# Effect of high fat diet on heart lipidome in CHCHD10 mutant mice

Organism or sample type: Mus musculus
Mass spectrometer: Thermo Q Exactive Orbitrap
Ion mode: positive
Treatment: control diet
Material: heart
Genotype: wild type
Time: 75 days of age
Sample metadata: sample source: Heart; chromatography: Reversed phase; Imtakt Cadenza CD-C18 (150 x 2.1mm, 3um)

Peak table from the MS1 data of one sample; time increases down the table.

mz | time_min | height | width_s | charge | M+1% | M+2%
872.475 | 15.10 | 4.2e5 | 14 | - | - | -
802.534 | 15.12 | 2.8e6 | 22 | - | - | -
464.445 | 15.12 | 1.9e6 | 10 | 1 | 46 | 13
626.214 | 15.12 | 1.1e6 | 15 | - | - | -
818.509 | 15.12 | 7.9e5 | 20 | - | - | -
814.496 | 15.12 | 5.6e5 | 12 | - | - | -
760.514 | 15.12 | 4.2e5 | 12 | - | - | -
755.538 | 15.12 | 2.8e5 | 13 | - | - | -
792.516 | 15.14 | 2.6e6 | 14 | 1 | 52 | 59
721.584 | 15.14 | 1.7e6 | 13 | 1 | 39 | 15
482.456 | 15.14 | 8.8e5 | 10 | - | - | -
388.341 | 15.14 | 7.1e5 | 58 | - | - | -
628.213 | 15.14 | 5.0e5 | 13 | 1 | 35 | -
844.439 | 15.14 | 3.3e5 | 15 | 1 | 79 | -
504.438 | 15.16 | 6.0e5 | 12 | 1 | 46 | -
796.583 | 15.16 | 4.0e5 | 10 | 1 | 65 | -
917.460 | 15.16 | 3.2e5 | 16 | 1 | 49 | -
348.070 | 15.16 | 3.0e5 | 8 | - | - | -
930.456 | 15.16 | 2.6e5 | 5 | - | - | -
832.485 | 15.18 | 2.5e6 | 15 | 1 | 59 | 15
711.540 | 15.18 | 2.3e6 | 10 | 1 | 34 | 9
850.592 | 15.18 | 1.6e6 | 15 | - | - | -
834.527 | 15.18 | 7.6e5 | 15 | - | - | -
727.513 | 15.18 | 3.6e5 | 9 | 1 | 59 | -
761.586 | 15.18 | 2.7e5 | 3 | - | - | -
366.372 | 15.20 | 7.6e5 | 12 | 1 | 27 | -
791.575 | 15.22 | 2.1e6 | 27 | - | - | -
638.498 | 15.22 | 1.0e6 | 20 | 1 | 56 | -
824.574 | 15.22 | 3.6e5 | 13 | - | - | -
447.346 | 15.22 | 3.5e5 | 22 | - | - | -
864.514 | 15.22 | 3.1e5 | 21 | - | - | -
815.502 | 15.22 | 3.0e5 | 12 | - | - | -
851.597 | 15.23 | 9.4e5 | 14 | 1 | 30 | -
742.536 | 15.23 | 5.6e5 | 16 | 1 | 47 | -
812.552 | 15.23 | 2.8e5 | 9 | - | - | -
848.572 | 15.23 | 2.7e5 | 7 | - | - | -
746.512 | 15.23 | 2.6e5 | 8 | - | - | -
760.485 | 15.25 | 2.3e6 | 9 | 1 | 44 | -
811.604 | 15.25 | 6.5e5 | 21 | - | - | -
819.513 | 15.25 | 6.3e5 | 21 | - | - | -
823.602 | 15.25 | 6.1e5 | 20 | - | - | -
776.461 | 15.25 | 4.3e5 | 9 | 1 | 74 | -
908.534 | 15.25 | 3.9e5 | 14 | 1 | 43 | -
887.510 | 15.25 | 3.4e5 | 17 | - | - | -
643.453 | 15.25 | 3.3e5 | 8 | - | - | -
741.516 | 15.25 | 3.2e5 | 14 | - | - | -
597.486 | 15.29 | 2.5e5 | 10 | - | - | -
889.526 | 15.31 | 3.4e6 | 13 | 1 | 47 | 18
738.541 | 15.31 | 1.8e6 | 14 | 1 | 46 | 10
810.601 | 15.31 | 1.7e6 | 17 | - | - | -
740.513 | 15.31 | 1.5e6 | 14 | - | - | -
822.597 | 15.31 | 1.3e6 | 16 | - | - | -
786.528 | 15.31 | 6.0e5 | 15 | 1 | 74 | -
862.507 | 15.31 | 5.3e5 | 12 | - | - | -
902.526 | 15.31 | 3.2e5 | 16 | - | - | -
836.551 | 15.33 | 6.5e5 | 12 | 1 | 37 | -
991.635 | 15.33 | 5.4e5 | 8 | - | - | -
827.606 | 15.33 | 5.0e5 | 14 | - | - | -
938.677 | 15.33 | 4.3e5 | 12 | - | - | -
758.219 | 15.33 | 2.5e5 | 6 | - | - | -
872.535 | 15.35 | 1.3e6 | 14 | - | - | -
905.503 | 15.35 | 7.5e5 | 14 | 1 | 71 | -
764.515 | 15.35 | 6.2e5 | 10 | - | - | -
884.493 | 15.35 | 3.9e5 | 9 | - | - | -
1184.840 | 15.35 | 3.9e5 | 9 | - | - | -
817.052 | 15.35 | 3.3e5 | 14 | - | - | -
805.050 | 15.37 | 1.4e6 | 10 | 1 | 35 | -
874.538 | 15.37 | 1.2e6 | 12 | 1 | 41 | -
868.529 | 15.37 | 1.1e6 | 15 | - | - | -
794.056 | 15.37 | 5.7e5 | 9 | - | - | -
1196.333 | 15.37 | 5.6e5 | 7 | - | - | -
410.761 | 15.37 | 4.8e5 | 10 | - | - | -
1195.328 | 15.37 | 4.2e5 | 7 | - | - | -
825.541 | 15.37 | 3.8e5 | 6 | - | - | -
801.541 | 15.37 | 3.7e5 | 8 | 2 | 112 | -
908.612 | 15.37 | 3.5e5 | 9 | - | - | -
866.522 | 15.39 | 8.7e5 | 10 | 1 | 58 | -
760.560 | 15.39 | 5.7e5 | 13 | 1 | 60 | -
851.551 | 15.39 | 4.6e5 | 16 | - | - | -
569.541 | 15.41 | 1.5e6 | 9 | - | - | -
782.450 | 15.41 | 8.6e5 | 12 | - | - | -
845.585 | 15.41 | 4.8e5 | 26 | - | - | -
836.617 | 15.41 | 3.7e5 | 10 | - | - | -
837.615 | 15.41 | 3.4e5 | 10 | - | - | -
762.506 | 15.43 | 4.8e6 | 13 | 1 | 52 | -
718.537 | 15.43 | 2.1e6 | 21 | 1 | 41 | -
840.622 | 15.43 | 1.2e6 | 19 | 1 | 54 | -
861.546 | 15.43 | 1.1e6 | 12 | 1 | 83 | -
826.596 | 15.43 | 7.7e5 | 27 | - | - | -
937.676 | 15.43 | 7.4e5 | 15 | - | - | -
875.635 | 15.43 | 7.1e5 | 10 | - | - | -
782.429 | 15.43 | 6.9e5 | 15 | - | - | -
924.504 | 15.43 | 3.5e5 | 13 | - | - | -
991.486 | 15.43 | 3.3e5 | 13 | - | - | -
883.532 | 15.45 | 1.0e6 | 13 | - | - | -
704.522 | 15.47 | 6.2e5 | 15 | - | - | -
776.560 | 15.47 | 4.3e5 | 15 | - | - | -
392.287 | 15.47 | 2.6e5 | 28 | - | - | -
838.533 | 15.49 | 1.1e6 | 12 | 1 | 55 | 25
760.587 | 15.49 | 7.4e5 | 13 | 1 | 38 | -
688.489 | 15.49 | 5.8e5 | 12 | 1 | 40 | -
844.580 | 15.51 | 7.4e5 | 30 | - | - | -
724.630 | 15.51 | 6.1e5 | 12 | 1 | 29 | -
715.575 | 15.51 | 6.0e5 | 12 | 1 | 46 | -
848.640 | 15.51 | 3.8e5 | 14 | - | - | -
720.543 | 15.51 | 2.5e5 | 23 | - | - | -
785.469 | 15.53 | 3.0e6 | 12 | 1 | 46 | 15
791.479 | 15.53 | 1.8e6 | 13 | 1 | 54 | -
849.643 | 15.53 | 3.9e5 | 7 | - | - | -
313.273 | 15.53 | 3.5e5 | 15 | - | - | -
337.273 | 15.53 | 3.3e5 | 10 | - | - | -
859.467 | 15.53 | 2.7e5 | 9 | - | - | -
928.590 | 15.53 | 2.5e5 | 10 | - | - | -
792.577 | 15.54 | 2.7e6 | 9 | 1 | 49 | -
887.561 | 15.54 | 1.1e6 | 14 | - | - | -
664.528 | 15.54 | 6.0e5 | 12 | 1 | 54 | -
910.547 | 15.54 | 5.5e5 | 15 | - | - | -
853.448 | 15.54 | 3.7e5 | 9 | 1 | 46 | -
807.453 | 15.54 | 3.2e5 | 9 | - | - | -
619.515 | 15.54 | 2.9e5 | 19 | - | - | -
720.495 | 15.56 | 4.0e6 | 12 | 1 | 44 | 13
904.588 | 15.56 | 2.6e6 | 13 | 1 | 53 | 17
576.466 | 15.56 | 1.5e6 | 19 | 1 | 35 | -
1167.702 | 15.56 | 1.2e6 | 14 | 1 | 77 | -
1046.659 | 15.56 | 4.9e5 | 11 | 1 | 76 | -
1189.686 | 15.56 | 3.0e5 | 14 | 1 | 100 | -
1024.675 | 15.56 | 2.9e5 | 9 | 1 | 63 | -
604.496 | 15.56 | 2.8e5 | 14 | - | - | -
589.460 | 15.56 | 2.6e5 | 17 | - | - | -
627.534 | 15.58 | 2.0e6 | 12 | 1 | 48 | -
1197.745 | 15.58 | 7.5e5 | 12 | 1 | 43 | -
569.363 | 15.58 | 5.6e5 | 22 | - | - | -
876.456 | 15.58 | 3.6e5 | 12 | - | - | -
705.524 | 15.58 | 2.8e5 | 9 | - | - | -
909.545 | 15.60 | 1.2e6 | 13 | - | - | -
742.476 | 15.60 | 7.8e5 | 13 | 1 | 41 | 18
806.646 | 15.60 | 3.5e5 | 12 | - | - | -
742.554 | 15.60 | 2.6e5 | 7 | - | - | -
553.389 | 15.62 | 1.7e6 | 20 | 1 | 30 | -
618.511 | 15.62 | 7.8e5 | 17 | - | - | -
888.564 | 15.62 | 4.9e5 | 16 | 1 | 31 | -
911.553 | 15.62 | 2.6e5 | 11 | - | - | -
601.518 | 15.64 | 4.2e6 | 24 | 1 | 40 | 11
750.504 | 15.64 | 1.2e6 | 13 | 1 | 50 | 23
632.528 | 15.64 | 1.0e6 | 22 | 1 | 39 | -
592.460 | 15.64 | 5.0e5 | 14 | 1 | 53 | -
1169.709 | 15.64 | 3.5e5 | 14 | - | - | -
971.577 | 15.64 | 3.4e5 | 12 | 1 | 62 | -
917.509 | 15.64 | 2.6e5 | 8 | - | - | -
790.568 | 15.66 | 4.2e6 | 38 | 1 | 38 | -
890.573 | 15.66 | 2.3e6 | 13 | 1 | 49 | -
795.515 | 15.66 | 2.1e6 | 16 | 1 | 53 | -
613.518 | 15.66 | 2.0e6 | 13 | 1 | 48 | 11
823.603 | 15.66 | 1.6e6 | 14 | 1 | 24 | -
564.428 | 15.66 | 1.3e6 | 16 | 1 | 28 | -
895.530 | 15.66 | 1.3e6 | 12 | 1 | 57 | 14
873.546 | 15.66 | 1.0e6 | 15 | - | - | -
773.532 | 15.66 | 9.5e5 | 16 | 1 | 68 | -
569.384 | 15.66 | 3.8e5 | 16 | - | - | -
817.497 | 15.66 | 3.6e5 | 12 | - | - | -
728.604 | 15.66 | 3.2e5 | 12 | 1 | 46 | -
585.358 | 15.66 | 2.9e5 | 11 | 1 | 37 | -
816.588 | 15.68 | 4.4e6 | 12 | 1 | 48 | 17
836.516 | 15.68 | 1.8e6 | 11 | 1 | 57 | -
1181.751 | 15.68 | 1.8e6 | 13 | 1 | 72 | 29
575.444 | 15.68 | 4.9e5 | 19 | - | - | -
736.487 | 15.70 | 6.3e5 | 13 | 1 | 45 | -
348.070 | 15.70 | 2.8e5 | 14 | - | - | -
838.570 | 15.70 | 2.6e5 | 7 | 1 | 50 | -
822.599 | 15.72 | 2.9e6 | 15 | - | - | -
852.494 | 15.72 | 5.3e5 | 11 | 1 | 49 | -
777.611 | 15.72 | 5.0e5 | 9 | 1 | 62 | -
809.489 | 15.72 | 4.7e5 | 12 | - | - | -
714.506 | 15.74 | 3.5e6 | 12 | 1 | 40 | 11
802.477 | 15.74 | 3.1e6 | 8 | 1 | 39 | 16
800.521 | 15.74 | 9.1e5 | 11 | 1 | 47 | -
810.533 | 15.74 | 6.1e5 | 13 | 1 | 50 | -
516.425 | 15.74 | 5.5e5 | 11 | - | - | -
916.590 | 15.74 | 5.2e5 | 11 | 1 | 29 | -
777.534 | 15.76 | 5.0e6 | 15 | - | - | -
880.581 | 15.76 | 2.7e6 | 12 | 1 | 57 | -
740.558 | 15.76 | 2.3e6 | 12 | 1 | 50 | -
799.517 | 15.76 | 9.0e5 | 12 | - | - | -
623.502 | 15.76 | 8.2e5 | 12 | 1 | 41 | -
793.508 | 15.76 | 8.0e5 | 12 | - | - | -
429.372 | 15.76 | 3.9e5 | 22 | - | - | -
751.567 | 15.76 | 2.6e5 | 7 | - | - | -
389.345 | 15.76 | 2.6e5 | 6 | - | - | -
639.533 | 15.76 | 2.5e5 | 9 | - | - | -
754.550 | 15.78 | 1.7e6 | 15 | - | - | -
794.511 | 15.78 | 1.1e6 | 14 | - | - | -
896.558 | 15.78 | 7.0e5 | 8 | 1 | 47 | -
714.542 | 15.78 | 6.7e5 | 10 | - | - | -
849.613 | 15.78 | 3.1e5 | 8 | - | - | -
746.511 | 15.80 | 2.5e6 | 13 | - | - | -
820.583 | 15.80 | 2.1e6 | 13 | 1 | 57 | -
782.509 | 15.80 | 7.2e5 | 7 | - | - | -
768.492 | 15.80 | 6.0e5 | 8 | - | - | -
760.564 | 15.80 | 3.5e5 | 8 | - | - | -
742.535 | 15.80 | 2.8e5 | 8 | - | - | -
732.543 | 15.80 | 2.7e5 | 14 | - | - | -
610.183 | 15.80 | 2.7e5 | 8 | - | - | -
340.292 | 15.80 | 2.6e5 | 7 | - | - | -
826.595 | 15.82 | 1.2e6 | 10 | 1 | 50 | -
797.527 | 15.82 | 7.2e5 | 9 | 1 | 68 | -
890.633 | 15.82 | 6.2e5 | 6 | 1 | 45 | -
826.533 | 15.82 | 2.5e5 | 6 | - | - | -
870.538 | 15.84 | 6.1e6 | 7 | 1 | 51 | 21
939.542 | 15.84 | 1.8e6 | 6 | - | - | -
833.521 | 15.84 | 1.1e6 | 8 | - | - | -
798.504 | 15.84 | 9.3e5 | 7 | - | - | -
922.549 | 15.84 | 6.5e5 | 6 | - | - | -
892.571 | 15.84 | 6.5e5 | 6 | - | - | -
908.617 | 15.84 | 6.4e5 | 6 | 1 | 86 | -
832.500 | 15.86 | 3.2e6 | 7 | 1 | 55 | -
836.596 | 15.86 | 2.7e6 | 10 | - | - | -
766.571 | 15.86 | 2.2e6 | 10 | 1 | 53 | -
812.515 | 15.86 | 1.9e6 | 7 | 1 | 42 | -
339.289 | 15.86 | 1.1e6 | 10 | - | - | -
916.538 | 15.86 | 4.4e5 | 5 | - | - | -
987.689 | 15.86 | 4.3e5 | 3 | - | - | -
926.570 | 15.88 | 9.8e5 | 7 | - | - | -
690.541 | 15.88 | 9.1e5 | 8 | 1 | 35 | -
462.146 | 15.93 | 1.5e6 | 15 | - | - | -
826.039 | 15.93 | 1.3e6 | 5 | - | - | -
445.120 | 15.95 | 1.8e6 | 14 | - | - | -
791.576 | 15.97 | 2.2e6 | 7 | - | - | -
569.541 | 16.05 | 2.2e6 | 9 | - | - | -
791.576 | 16.11 | 2.5e6 | 7 | - | - | -
780.555 | 16.14 | 1.5e6 | 8 | - | - | -
814.536 | 16.16 | 2.7e6 | 20 | 1 | 42 | -
816.589 | 16.16 | 1.6e6 | 8 | - | - | -
846.532 | 16.18 | 2.2e6 | 18 | - | - | -
766.526 | 16.18 | 2.0e6 | 8 | - | - | -
575.504 | 16.18 | 9.6e5 | 8 | - | - | -
764.557 | 16.20 | 3.7e6 | 17 | 1 | 50 | -
908.614 | 16.20 | 1.6e6 | 8 | - | - | -
933.544 | 16.22 | 2.5e6 | 9 | 1 | 62 | -
882.595 | 16.22 | 1.4e6 | 12 | - | - | -
599.501 | 16.22 | 9.0e5 | 7 | - | - | -
870.536 | 16.24 | 4.1e6 | 13 | 1 | 43 | 26
716.559 | 16.24 | 1.6e6 | 13 | - | - | -
857.575 | 16.24 | 6.9e5 | 7 | - | - | -
818.056 | 16.24 | 6.4e5 | 9 | - | - | -
767.533 | 16.24 | 5.4e5 | 8 | - | - | -
841.557 | 16.26 | 1.7e6 | 13 | 2 | 54 | -
696.493 | 16.26 | 1.4e6 | 9 | - | - | -
714.508 | 16.26 | 1.4e6 | 14 | 1 | 42 | -
904.588 | 16.26 | 1.2e6 | 15 | - | - | -
778.537 | 16.26 | 9.2e5 | 12 | - | - | -
762.500 | 16.28 | 1.9e6 | 13 | 1 | 45 | -
372.318 | 16.28 | 8.7e5 | 13 | - | - | -
939.540 | 16.28 | 8.5e5 | 6 | - | - | -
778.574 | 16.30 | 4.7e6 | 12 | 1 | 55 | -
794.509 | 16.30 | 3.9e6 | 8 | 1 | 51 | -
913.525 | 16.30 | 1.7e6 | 8 | 1 | 40 | -
897.544 | 16.30 | 6.0e5 | 9 | - | - | -
786.505 | 16.30 | 5.6e5 | 8 | - | - | -
532.411 | 16.30 | 5.6e5 | 16 | - | - | -
792.589 | 16.32 | 3.5e6 | 14 | 1 | 45 | -
884.611 | 16.32 | 2.7e6 | 15 | 1 | 49 | -
802.537 | 16.32 | 4.6e5 | 6 | - | - | -
481.472 | 16.32 | 3.9e5 | 3 | - | - | -
576.506 | 16.32 | 3.4e5 | 8 | - | - | -
728.518 | 16.34 | 5.0e6 | 9 | 1 | 43 | 12
744.493 | 16.34 | 1.2e6 | 8 | 1 | 53 | -
743.531 | 16.34 | 8.9e5 | 17 | - | - | -
905.590 | 16.34 | 6.7e5 | 12 | - | - | -
522.597 | 16.36 | 1.4e6 | 12 | 1 | 38 | -
391.284 | 16.36 | 7.8e5 | 22 | - | - | -
1128.837 | 16.36 | 6.5e5 | 3 | - | - | -
880.580 | 16.37 | 1.1e6 | 8 | - | - | -
388.342 | 16.39 | 7.5e5 | 13 | - | - | -
768.547 | 16.39 | 4.1e5 | 12 | - | - | -
781.556 | 16.41 | 1.4e6 | 15 | - | - | -
743.572 | 16.41 | 7.0e5 | 9 | - | - | -
690.542 | 16.41 | 5.3e5 | 10 | - | - | -
880.506 | 16.43 | 1.1e6 | 7 | 1 | 76 | -
772.578 | 16.43 | 9.6e5 | 13 | - | - | -
804.589 | 16.43 | 9.1e5 | 12 | 1 | 73 | -
824.615 | 16.43 | 9.1e5 | 8 | - | - | -
817.554 | 16.43 | 8.6e5 | 10 | - | - | -
704.495 | 16.43 | 8.6e5 | 8 | - | - | -
722.510 | 16.43 | 8.2e5 | 9 | - | - | -
551.503 | 16.43 | 6.1e5 | 5 | - | - | -
818.606 | 16.43 | 5.1e5 | 8 | - | - | -
874.494 | 16.45 | 2.4e6 | 7 | 1 | 51 | -
531.408 | 16.45 | 2.2e6 | 21 | - | - | -
752.521 | 16.45 | 1.6e6 | 12 | 1 | 57 | -
718.514 | 16.45 | 8.4e5 | 6 | - | - | -
752.557 | 16.47 | 2.7e6 | 9 | 1 | 71 | 24
822.596 | 16.47 | 6.8e5 | 6 | - | - | -
754.533 | 16.49 | 2.8e6 | 14 | - | - | -
862.555 | 16.49 | 1.5e6 | 8 | 1 | 84 | -
837.462 | 16.49 | 1.1e6 | 5 | - | - | -
578.520 | 16.51 | 1.5e6 | 13 | - | - | -
766.573 | 16.53 | 4.9e6 | 11 | 1 | 50 | -
746.513 | 16.53 | 4.7e6 | 11 | 1 | 62 | 23
760.624 | 16.53 | 2.7e6 | 9 | - | - | -
820.522 | 16.57 | 5.2e6 | 10 | 1 | 47 | -
577.518 | 16.57 | 2.6e6 | 14 | - | - | -
782.686 | 16.59 | 4.9e6 | 13 | 1 | 69 | -
850.558 | 16.60 | 2.4e6 | 9 | - | - | -
589.519 | 16.62 | 7.8e5 | 9 | - | - | -
909.544 | 16.72 | 6.1e6 | 13 | 1 | 62 | -
341.304 | 16.72 | 2.9e6 | 9 | - | - | -
988.682 | 16.72 | 2.2e6 | 7 | - | - | -
645.544 | 16.72 | 2.1e6 | 9 | - | - | -
767.572 | 16.72 | 7.9e5 | 9 | - | - | -
809.688 | 16.74 | 2.6e6 | 9 | - | - | -
768.589 | 16.74 | 1.8e6 | 9 | - | - | -
583.324 | 16.74 | 1.5e6 | 10 | - | - | -
830.565 | 16.76 | 4.8e6 | 15 | - | - | -
734.511 | 16.76 | 4.2e6 | 13 | 1 | 52 | -
925.513 | 16.76 | 1.5e6 | 3 | - | - | -
865.640 | 16.78 | 3.5e6 | 9 | 1 | 61 | -
908.600 | 16.78 | 2.1e6 | 9 | - | - | -
851.627 | 16.78 | 1.2e6 | 8 | - | - | -
913.579 | 16.82 | 3.5e6 | 10 | 1 | 42 | -
831.567 | 16.82 | 2.4e6 | 13 | - | - | -
884.615 | 16.83 | 2.0e6 | 21 | - | - | -
740.559 | 16.83 | 6.7e5 | 7 | - | - | -
861.618 | 16.85 | 1.7e6 | 6 | - | - | -
790.438 | 16.85 | 1.7e6 | 6 | - | - | -
754.576 | 16.85 | 1.3e6 | 6 | - | - | -
372.319 | 16.85 | 6.6e5 | 13 | - | - | -
891.655 | 16.89 | 2.3e6 | 9 | - | - | -
742.574 | 16.91 | 3.4e6 | 13 | 1 | 51 | -
774.543 | 16.93 | 2.0e6 | 10 | - | - | -
796.524 | 16.95 | 2.6e6 | 11 | 1 | 72 | -
736.586 | 16.97 | 1.0e6 | 9 | - | - | -
758.456 | 17.01 | 5.2e6 | 15 | - | - | -
551.502 | 17.01 | 4.7e6 | 13 | 1 | 41 | -
722.511 | 17.01 | 3.3e6 | 10 | - | - | -
758.700 | 17.01 | 2.9e6 | 10 | - | - | -
578.498 | 17.04 | 1.0e6 | 9 | - | - | -
723.515 | 17.08 | 2.6e6 | 10 | - | - | -
815.549 | 17.08 | 1.4e6 | 11 | - | - | -
883.601 | 17.08 | 1.4e6 | 11 | - | - | -
885.547 | 17.10 | 1.5e6 | 6 | - | - | -
700.232 | 17.12 | 1.6e6 | 10 | - | - | -
339.289 | 17.12 | 1.2e6 | 10 | - | - | -
850.558 | 17.14 | 1.5e6 | 6 | - | - | -
842.567 | 17.14 | 1.2e6 | 8 | - | - | -
771.514 | 17.16 | 3.9e6 | 14 | - | - | -
826.559 | 17.16 | 2.7e6 | 16 | 1 | 68 | -
770.565 | 17.16 | 1.7e6 | 10 | - | - | -
886.549 | 17.16 | 1.2e6 | 7 | - | - | -
371.315 | 17.18 | 3.7e6 | 56 | - | - | -
822.541 | 17.18 | 3.1e6 | 11 | - | - | -
796.524 | 17.18 | 2.4e6 | 11 | - | - | -
532.410 | 17.18 | 4.1e5 | 12 | - | - | -
799.547 | 17.20 | 1.7e6 | 3 | - | - | -
742.574 | 17.20 | 1.4e6 | 14 | 1 | 62 | -
858.596 | 17.20 | 9.6e5 | 6 | - | - | -
834.531 | 17.22 | 1.5e6 | 14 | - | - | -
774.544 | 17.22 | 8.9e5 | 12 | - | - | -
391.283 | 17.22 | 8.8e5 | 7 | - | - | -
842.638 | 17.22 | 8.1e5 | 9 | - | - | -
727.572 | 17.24 | 1.4e6 | 8 | - | - | -
706.540 | 17.24 | 9.2e5 | 7 | - | - | -
388.341 | 17.24 | 6.7e5 | 12 | - | - | -
856.583 | 17.25 | 2.7e6 | 8 | 1 | 56 | -
804.549 | 17.25 | 2.4e6 | 12 | 1 | 51 | -
778.573 | 17.25 | 1.1e6 | 8 | - | - | -
641.303 | 17.25 | 7.7e5 | 8 | - | - | -
690.507 | 17.27 | 3.6e6 | 8 | 1 | 44 | -
841.640 | 17.27 | 1.3e6 | 7 | - | - | -
599.504 | 17.29 | 5.8e6 | 9 | 1 | 40 | -
814.572 | 17.29 | 5.5e6 | 8 | 1 | 43 | -
724.528 | 17.29 | 2.8e6 | 12 | 1 | 56 | -
778.477 | 17.29 | 1.0e6 | 6 | - | - | -
820.547 | 17.31 | 3.7e6 | 11 | 1 | 50 | -
710.512 | 17.31 | 1.6e6 | 8 | - | - | -
698.510 | 17.31 | 1.0e6 | 10 | - | - | -
846.542 | 17.35 | 3.4e6 | 9 | 1 | 40 | -
700.572 | 17.35 | 1.2e6 | 8 | - | - | -
867.655 | 17.37 | 1.7e6 | 6 | - | - | -
930.604 | 17.41 | 5.8e6 | 7 | 1 | 39 | 20
778.536 | 17.41 | 5.6e6 | 13 | 1 | 61 | -
653.550 | 17.41 | 3.8e6 | 9 | 1 | 47 | -
690.542 | 17.41 | 2.7e6 | 11 | - | - | -
784.681 | 17.41 | 2.3e6 | 10 | - | - | -
804.494 | 17.41 | 1.5e6 | 7 | - | - | -
764.487 | 17.41 | 3.8e5 | 6 | - | - | -
788.516 | 17.43 | 6.1e6 | 10 | 1 | 48 | -
749.614 | 17.43 | 1.8e6 | 5 | - | - | -
913.579 | 17.45 | 2.5e6 | 8 | - | - | -
784.487 | 17.45 | 2.1e6 | 9 | - | - | -
850.556 | 17.47 | 5.5e6 | 14 | 1 | 58 | 22
784.523 | 17.47 | 3.9e6 | 13 | - | - | -
847.601 | 17.47 | 1.2e6 | 7 | - | - | -
745.559 | 17.47 | 1.1e6 | 8 | - | - | -
372.318 | 17.48 | 1.0e6 | 10 | - | - | -
775.592 | 17.50 | 2.8e6 | 15 | - | - | -
814.612 | 17.50 | 1.6e6 | 14 | - | - | -
716.555 | 17.52 | 4.9e6 | 15 | 1 | 30 | -
911.562 | 17.52 | 3.2e6 | 9 | 1 | 45 | -
767.504 | 17.52 | 1.8e6 | 8 | - | - | -
810.677 | 17.54 | 1.5e6 | 9 | - | - | -
